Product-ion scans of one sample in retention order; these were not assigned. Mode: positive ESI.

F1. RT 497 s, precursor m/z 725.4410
m=557.2690 h=100 | m=557.2505 h=72 | m=558.2700 h=42 | m=558.2515 h=24 | m=685.3693 h=19 | m=610.3440 h=16 | m=315.1451 h=15 | m=644.7173 h=15 | m=652.9619 h=14 | m=707.7637 h=13

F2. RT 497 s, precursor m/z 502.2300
m=205.1599 h=100 | m=378.1200 h=98 | m=413.3518 h=87 | m=376.2789 h=81 | m=241.2002 h=77 | m=337.1727 h=77 | m=314.0761 h=75 | m=379.1140 h=75 | m=380.1733 h=75 | m=223.1721 h=71

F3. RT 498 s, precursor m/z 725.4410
m=557.2607 h=100 | m=725.4399 h=13 | m=558.2588 h=10 | m=558.2800 h=4 | m=325.8522 h=4 | m=349.1954 h=3 | m=175.0827 h=2 | m=613.3424 h=2 | m=636.2096 h=2 | m=679.3512 h=2

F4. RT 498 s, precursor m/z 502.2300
m=251.0904 h=100 | m=485.3155 h=42 | m=433.0105 h=36 | m=221.0512 h=31 | m=361.1200 h=28 | m=339.1143 h=27 | m=374.1795 h=26 | m=293.1917 h=25 | m=406.2179 h=25 | m=461.2644 h=25

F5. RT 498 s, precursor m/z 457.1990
m=201.1719 h=100 | m=439.2553 h=81 | m=343.1491 h=77 | m=457.1928 h=76 | m=440.3576 h=74 | m=411.1312 h=72 | m=203.1931 h=71 | m=350.1584 h=68 | m=374.1046 h=68 | m=149.1033 h=58

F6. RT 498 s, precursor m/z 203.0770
m=131.0863 h=100 | m=131.0814 h=36 | m=91.0567 h=15 | m=129.0680 h=14 | m=80.0272 h=9 | m=185.0218 h=8 | m=119.0853 h=7 | m=148.1202 h=7 | m=129.0759 h=6 | m=133.0473 h=5

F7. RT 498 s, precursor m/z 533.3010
m=435.3548 h=100 | m=227.1163 h=91 | m=504.2583 h=79 | m=451.1555 h=73 | m=423.2055 h=64 | m=351.2808 h=55 | m=525.2657 h=51 | m=222.1099 h=46 | m=209.1234 h=42 | m=196.1435 h=40

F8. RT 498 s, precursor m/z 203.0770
m=131.0897 h=100 | m=91.0564 h=73 | m=131.0827 h=68 | m=115.0498 h=20 | m=107.0903 h=19 | m=129.0689 h=19 | m=119.0893 h=18 | m=117.0594 h=15 | m=132.0888 h=12 | m=127.0844 h=10

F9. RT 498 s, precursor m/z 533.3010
m=446.8542 h=100 | m=493.1582 h=78 | m=360.2393 h=76 | m=210.0936 h=66 | m=311.1478 h=65 | m=515.3265 h=65 | m=411.1738 h=57 | m=193.1221 h=56 | m=280.1078 h=56 | m=309.2270 h=54

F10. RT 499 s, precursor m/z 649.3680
m=649.3698 h=100 | m=521.7780 h=13 | m=229.1481 h=13 | m=591.2991 h=13 | m=609.3506 h=13 | m=231.1480 h=12 | m=266.1496 h=11 | m=634.3923 h=11 | m=596.4347 h=10 | m=526.9760 h=10

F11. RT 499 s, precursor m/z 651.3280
m=326.2388 h=100 | m=482.2342 h=77 | m=564.8554 h=74 | m=615.1597 h=72 | m=462.1687 h=71 | m=589.3533 h=48 | m=211.0928 h=46 | m=525.2689 h=45 | m=414.1617 h=43 | m=633.3756 h=43

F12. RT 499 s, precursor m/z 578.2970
m=390.2361 h=100 | m=560.3648 h=64 | m=350.6983 h=63 | m=410.2298 h=63 | m=515.7744 h=58 | m=113.0313 h=57 | m=430.2072 h=53 | m=275.0757 h=49 | m=569.7190 h=47 | m=427.2592 h=46

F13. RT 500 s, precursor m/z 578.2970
m=390.2218 h=100 | m=325.1963 h=32 | m=151.0595 h=27 | m=419.2304 h=23 | m=435.3357 h=19 | m=336.1921 h=18 | m=301.0656 h=15 | m=551.7825 h=15 | m=538.2266 h=15 | m=384.6903 h=14

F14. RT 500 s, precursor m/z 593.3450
m=425.1859 h=100 | m=425.1732 h=44 | m=433.2990 h=14 | m=167.0794 h=11 | m=495.2195 h=9 | m=426.1914 h=8 | m=593.3453 h=6 | m=159.0684 h=6 | m=552.3644 h=5 | m=529.2472 h=5

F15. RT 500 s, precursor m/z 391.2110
m=391.2066 h=100 | m=351.1694 h=99 | m=138.0338 h=59 | m=310.2639 h=54 | m=374.2544 h=44 | m=345.2170 h=38 | m=181.1221 h=35 | m=145.0584 h=32 | m=137.0978 h=30 | m=374.2179 h=30

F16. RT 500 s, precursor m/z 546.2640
m=505.2371 h=100 | m=360.2597 h=54 | m=436.2711 h=52 | m=323.0020 h=43 | m=303.1754 h=39 | m=305.2563 h=39 | m=189.1172 h=38 | m=347.1615 h=30 | m=168.1477 h=29 | m=462.2857 h=29

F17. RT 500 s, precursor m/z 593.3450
m=425.1909 h=100 | m=425.1706 h=75 | m=593.3413 h=16 | m=292.1207 h=13 | m=443.7560 h=10 | m=426.1953 h=9 | m=553.2697 h=9 | m=131.0679 h=8 | m=533.2923 h=8 | m=251.1485 h=7

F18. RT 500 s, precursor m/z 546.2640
m=505.2672 h=100 | m=227.1344 h=98 | m=130.0233 h=79 | m=205.1705 h=56 | m=292.1974 h=56 | m=537.7514 h=54 | m=283.0589 h=53 | m=348.1595 h=53 | m=229.0593 h=51 | m=419.2117 h=49

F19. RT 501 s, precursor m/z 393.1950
m=353.2170 h=100 | m=353.1978 h=65 | m=93.0731 h=63 | m=393.1903 h=35 | m=255.1984 h=33 | m=271.1178 h=29 | m=159.0398 h=28 | m=161.0418 h=27 | m=213.0946 h=26 | m=235.1738 h=26

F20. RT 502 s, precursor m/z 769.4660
m=601.2871 h=100 | m=769.4722 h=79 | m=602.2753 h=7 | m=520.7487 h=7 | m=201.1637 h=7 | m=551.2996 h=6 | m=529.4928 h=6 | m=538.2732 h=6 | m=371.1103 h=5 | m=728.2117 h=5

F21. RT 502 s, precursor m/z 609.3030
m=609.3116 h=100 | m=545.8121 h=9 | m=421.7985 h=9 | m=567.3698 h=8 | m=442.9135 h=8 | m=224.0849 h=7 | m=563.2885 h=7 | m=317.1904 h=5 | m=445.7562 h=5 | m=569.3740 h=5

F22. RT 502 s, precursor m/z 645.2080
m=265.1119 h=100 | m=215.0925 h=48 | m=605.3173 h=29 | m=569.1591 h=28 | m=342.6516 h=26 | m=441.7822 h=22 | m=469.3646 h=22 | m=306.0233 h=22 | m=547.2431 h=21 | m=157.0488 h=20

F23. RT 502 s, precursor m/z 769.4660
m=601.2881 h=100 | m=602.3039 h=26 | m=744.0858 h=12 | m=728.2907 h=8 | m=487.1584 h=7 | m=211.1519 h=7 | m=467.2894 h=7 | m=558.6422 h=7 | m=339.1586 h=6 | m=430.1914 h=5

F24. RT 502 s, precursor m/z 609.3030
m=356.1403 h=100 | m=195.1071 h=77 | m=482.2095 h=69 | m=568.2214 h=68 | m=153.1231 h=62 | m=327.1647 h=59 | m=569.3512 h=58 | m=443.2967 h=53 | m=462.5511 h=50 | m=333.1909 h=49

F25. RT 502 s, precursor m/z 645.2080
m=265.1068 h=100 | m=201.1788 h=24 | m=215.0909 h=23 | m=413.1233 h=18 | m=577.0215 h=18 | m=326.0909 h=17 | m=547.4177 h=17 | m=227.1193 h=16 | m=247.0937 h=16 | m=355.0811 h=16

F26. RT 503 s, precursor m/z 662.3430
m=265.1067 h=100 | m=149.0250 h=54 | m=413.1337 h=51 | m=492.2927 h=49 | m=471.1552 h=41 | m=421.1654 h=29 | m=506.2738 h=26 | m=503.2789 h=25 | m=569.1782 h=25 | m=266.1165 h=24

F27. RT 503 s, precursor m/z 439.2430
m=310.1228 h=100 | m=356.1667 h=100 | m=380.2372 h=96 | m=439.2387 h=96 | m=264.2052 h=90 | m=245.1930 h=86 | m=399.1855 h=76 | m=141.0709 h=75 | m=157.1044 h=73 | m=279.1540 h=67

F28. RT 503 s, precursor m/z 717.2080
m=310.3264 h=100 | m=686.8875 h=98 | m=558.7852 h=58 | m=207.0637 h=55 | m=409.7082 h=49 | m=474.0551 h=48 | m=562.1614 h=46 | m=676.2794 h=45 | m=618.9998 h=37 | m=444.3022 h=36

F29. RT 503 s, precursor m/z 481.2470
m=100.1142 h=100 | m=163.0742 h=80 | m=353.1946 h=68 | m=236.1080 h=67 | m=398.2467 h=65 | m=194.1227 h=64 | m=207.0675 h=62 | m=290.1829 h=58 | m=138.0897 h=56 | m=382.1043 h=55

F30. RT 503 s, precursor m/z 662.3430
m=265.1088 h=100 | m=628.2193 h=29 | m=215.0899 h=26 | m=385.1730 h=24 | m=207.0702 h=23 | m=541.1882 h=17 | m=619.2717 h=16 | m=634.3111 h=15 | m=266.1190 h=15 | m=542.1791 h=15

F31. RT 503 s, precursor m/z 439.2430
m=356.1675 h=100 | m=357.2902 h=71 | m=231.0823 h=65 | m=439.2405 h=56 | m=317.1508 h=49 | m=215.1018 h=45 | m=393.2297 h=45 | m=398.2331 h=44 | m=356.6800 h=39 | m=279.1453 h=38

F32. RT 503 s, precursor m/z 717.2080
m=717.2147 h=100 | m=690.7219 h=16 | m=266.1120 h=9 | m=481.2308 h=9 | m=514.1987 h=8 | m=413.2164 h=7 | m=287.1883 h=7 | m=644.0145 h=6 | m=265.1054 h=6 | m=699.3863 h=6

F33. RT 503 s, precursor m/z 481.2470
m=481.2407 h=100 | m=464.3602 h=76 | m=144.0743 h=45 | m=143.0920 h=44 | m=217.1231 h=38 | m=411.2966 h=34 | m=319.2041 h=29 | m=297.0414 h=26 | m=216.0975 h=26 | m=463.2945 h=26

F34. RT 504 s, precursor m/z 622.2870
m=622.2957 h=100 | m=480.4761 h=13 | m=520.0078 h=8 | m=453.1763 h=7 | m=274.1577 h=6 | m=395.0774 h=6 | m=151.0346 h=5 | m=207.0641 h=5 | m=499.7410 h=5 | m=337.7696 h=5

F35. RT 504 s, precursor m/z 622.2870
m=622.2941 h=100 | m=604.3211 h=8 | m=524.6520 h=7 | m=414.1847 h=6 | m=352.0681 h=6 | m=617.3679 h=6 | m=453.1714 h=6 | m=515.3314 h=6 | m=493.2455 h=5 | m=239.0943 h=5

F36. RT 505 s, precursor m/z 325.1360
m=105.0716 h=100 | m=189.1355 h=96 | m=191.1452 h=68 | m=133.0651 h=63 | m=175.1113 h=60 | m=121.0684 h=48 | m=103.0388 h=45 | m=135.0846 h=45 | m=147.0800 h=39 | m=82.0742 h=35

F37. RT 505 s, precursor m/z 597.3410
m=462.2574 h=100 | m=160.0046 h=53 | m=423.2335 h=53 | m=266.1165 h=46 | m=255.9908 h=45 | m=329.1916 h=45 | m=425.2068 h=41 | m=146.0913 h=37 | m=409.2637 h=34 | m=178.1667 h=33

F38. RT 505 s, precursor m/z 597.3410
m=311.1296 h=100 | m=441.2737 h=18 | m=516.0275 h=16 | m=227.1316 h=14 | m=517.7423 h=14 | m=327.1093 h=13 | m=580.2543 h=12 | m=324.1235 h=12 | m=421.2047 h=11 | m=424.2398 h=11

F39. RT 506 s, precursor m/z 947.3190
m=659.1729 h=100 | m=681.1514 h=56 | m=660.1906 h=25 | m=659.1970 h=19 | m=681.1745 h=18 | m=682.1841 h=18 | m=682.1575 h=13 | m=660.1667 h=11 | m=682.1274 h=5 | m=566.2618 h=4

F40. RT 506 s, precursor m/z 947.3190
m=659.1718 h=100 | m=681.1532 h=60 | m=660.1868 h=41 | m=682.1875 h=16 | m=682.1616 h=12 | m=947.3159 h=10 | m=599.2885 h=6 | m=889.2680 h=6 | m=681.0984 h=5 | m=850.7725 h=4

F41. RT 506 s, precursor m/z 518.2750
m=351.1834 h=100 | m=518.2753 h=17 | m=356.2252 h=16 | m=427.3366 h=14 | m=352.1789 h=13 | m=259.1461 h=13 | m=501.3568 h=12 | m=277.1472 h=11 | m=292.1633 h=11 | m=331.1905 h=11

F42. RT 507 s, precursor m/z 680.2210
m=207.0680 h=100 | m=619.1920 h=38 | m=265.1049 h=36 | m=142.9350 h=21 | m=561.1305 h=17 | m=535.3647 h=15 | m=355.0928 h=14 | m=521.2830 h=14 | m=598.2500 h=14 | m=413.1245 h=13

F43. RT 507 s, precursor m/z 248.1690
m=119.0914 h=100 | m=109.1040 h=92 | m=119.0849 h=81 | m=93.0573 h=71 | m=147.1208 h=65 | m=96.0462 h=62 | m=205.1086 h=62 | m=93.0738 h=55 | m=175.0600 h=50 | m=147.1130 h=48

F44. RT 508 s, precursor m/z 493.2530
m=247.1447 h=100 | m=219.1472 h=86 | m=295.1458 h=68 | m=120.0785 h=44 | m=219.1616 h=37 | m=267.1461 h=30 | m=189.0552 h=18 | m=273.1967 h=17 | m=123.1213 h=17 | m=199.1438 h=16

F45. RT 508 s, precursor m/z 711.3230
m=423.1976 h=100 | m=423.2169 h=27 | m=424.1982 h=18 | m=711.3192 h=11 | m=207.0644 h=5 | m=677.0826 h=4 | m=424.1825 h=4 | m=311.1281 h=4 | m=488.3392 h=4 | m=591.3235 h=3

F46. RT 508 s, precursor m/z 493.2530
m=247.1451 h=100 | m=120.0837 h=83 | m=267.1501 h=77 | m=219.1505 h=70 | m=295.1418 h=68 | m=120.0779 h=42 | m=320.1613 h=37 | m=171.1564 h=32 | m=268.1496 h=28 | m=207.0648 h=27

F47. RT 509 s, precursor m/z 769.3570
m=769.3584 h=100 | m=601.2823 h=19 | m=601.3005 h=6 | m=119.9612 h=5 | m=752.4630 h=5 | m=652.7204 h=5 | m=419.1584 h=4 | m=133.0846 h=4 | m=625.3074 h=4 | m=626.3444 h=4

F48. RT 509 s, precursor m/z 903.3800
m=903.3828 h=100 | m=615.2471 h=34 | m=616.2464 h=19 | m=327.0859 h=15 | m=327.1003 h=12 | m=660.1846 h=6 | m=328.0950 h=5 | m=539.3052 h=5 | m=616.3042 h=5 | m=103.0377 h=5

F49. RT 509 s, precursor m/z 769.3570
m=769.3640 h=100 | m=601.2718 h=22 | m=602.2955 h=7 | m=644.2537 h=7 | m=601.3066 h=7 | m=739.3924 h=6 | m=668.8975 h=6 | m=265.1571 h=5 | m=505.8171 h=5 | m=505.2380 h=5

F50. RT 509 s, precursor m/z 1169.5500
m=1169.5531 h=100 | m=995.3317 h=24 | m=887.4938 h=19 | m=962.2309 h=19 | m=398.8237 h=17 | m=1133.5704 h=16 | m=986.8066 h=15 | m=784.3475 h=14 | m=1037.4034 h=14 | m=1161.4443 h=14

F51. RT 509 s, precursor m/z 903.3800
m=615.2377 h=100 | m=615.2625 h=95 | m=599.2687 h=61 | m=596.3203 h=47 | m=870.9418 h=40 | m=793.4317 h=34 | m=744.2505 h=33 | m=463.2777 h=32 | m=525.3053 h=32 | m=678.3137 h=30

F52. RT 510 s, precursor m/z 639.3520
m=599.2650 h=100 | m=311.1282 h=77 | m=639.3444 h=24 | m=600.2584 h=6 | m=133.0863 h=5 | m=133.0934 h=5 | m=373.1709 h=4 | m=600.2974 h=4 | m=261.9283 h=4 | m=89.0628 h=3

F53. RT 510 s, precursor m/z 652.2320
m=364.2527 h=100 | m=652.2358 h=84 | m=498.3091 h=81 | m=114.0648 h=76 | m=99.0833 h=75 | m=365.1275 h=71 | m=491.3020 h=63 | m=301.6728 h=59 | m=391.1789 h=59 | m=259.1548 h=58

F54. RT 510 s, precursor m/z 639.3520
m=599.2640 h=100 | m=311.1283 h=67 | m=312.1275 h=10 | m=471.2416 h=8 | m=89.0602 h=8 | m=401.2469 h=5 | m=149.0279 h=4 | m=89.0669 h=4 | m=250.1715 h=4 | m=512.2028 h=4

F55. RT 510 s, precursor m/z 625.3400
m=337.2402 h=100 | m=311.1282 h=97 | m=528.3524 h=50 | m=238.1783 h=34 | m=402.1795 h=33 | m=339.2071 h=30 | m=379.1363 h=30 | m=541.7781 h=30 | m=313.1639 h=29 | m=548.3693 h=27

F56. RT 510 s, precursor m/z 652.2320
m=618.2957 h=100 | m=635.4555 h=89 | m=269.1709 h=87 | m=333.8312 h=85 | m=321.6739 h=80 | m=265.1084 h=78 | m=334.1957 h=67 | m=409.9163 h=67 | m=507.7521 h=67 | m=115.0780 h=65

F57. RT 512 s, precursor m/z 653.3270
m=653.3360 h=100 | m=133.0888 h=14 | m=367.1436 h=11 | m=517.0887 h=11 | m=365.2295 h=10 | m=413.2646 h=10 | m=520.7933 h=9 | m=478.1201 h=6 | m=374.2294 h=6 | m=365.1049 h=5

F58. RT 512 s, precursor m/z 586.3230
m=586.3174 h=100 | m=379.1310 h=59 | m=383.2198 h=40 | m=111.0872 h=37 | m=488.2679 h=33 | m=500.2809 h=33 | m=320.6545 h=29 | m=449.0885 h=25 | m=203.1025 h=25 | m=546.2726 h=25

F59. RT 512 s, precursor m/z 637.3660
m=530.6403 h=100 | m=578.4078 h=96 | m=367.2255 h=88 | m=311.1186 h=80 | m=623.7507 h=71 | m=543.1331 h=69 | m=355.9833 h=67 | m=459.2116 h=65 | m=243.0487 h=63 | m=300.1705 h=61

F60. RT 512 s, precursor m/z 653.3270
m=653.3336 h=100 | m=452.2345 h=6 | m=624.8342 h=6 | m=644.8427 h=6 | m=644.3348 h=6 | m=367.1415 h=5 | m=581.2314 h=5 | m=465.2540 h=5 | m=329.1582 h=4 | m=613.1719 h=4

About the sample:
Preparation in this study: Root exudates analyzed by UPLC coupled to Xevo G2-XS Q-TOF mass spectrometer in fast DDA mode.
Sample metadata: run type: pooled QC
Dataset: CoverCrop RootExudates LCMS/MS DDA
Tags: cover crops
